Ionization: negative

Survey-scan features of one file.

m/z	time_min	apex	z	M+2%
1073.148	4.99	1.5e1	-	-
504.136	4.99	9.1e0	-	-
549.125	4.99	7.5e0	-	-
187.942	5.00	3.7e1	-	-
134.016	5.00	2.2e1	-	-
554.924	5.00	2.0e1	-	-
147.047	5.00	1.8e1	-	-
143.952	5.01	3.7e1	-	-
447.110	5.01	2.2e1	-	-
168.843	5.01	1.2e1	-	-
723.135	5.03	9.1e0	-	-
615.213	5.04	1.5e1	-	-
702.150	5.05	6.9e0	-	-
618.104	5.06	2.4e1	-	-
728.034	5.06	9.1e0	-	-
681.153	5.06	6.1e0	-	-
151.036	5.06	6.1e0	-	-
519.183	5.07	4.3e1	-	-
172.829	5.07	1.6e1	-	-
174.831	5.07	1.1e1	-	-
577.156	5.07	7.9e0	-	-
118.992	5.07	6.9e0	-	-
614.033	5.07	5.1e0	-	-
571.241	5.07	1.4e1	-	-
389.126	5.09	2.7e1	-	-
732.058	5.09	1.5e1	-	-
561.117	5.09	1.3e1	-	-
125.876	5.09	1.0e1	-	-
178.978	5.09	7.1e0	-	-
563.144	5.09	6.1e0	-	-
675.280	5.10	1.1e1	-	-
417.144	5.11	2.8e1	-	-
115.920	5.11	1.3e1	-	-
178.868	5.12	6.1e0	-	-
919.302	5.12	4.1e0	-	-
777.066	5.12	4.1e0	-	-
730.056	5.12	3.5e1	-	-
102.947	5.12	1.9e1	-	-
207.033	5.12	1.5e1	-	-
103.919	5.12	1.3e1	-	-
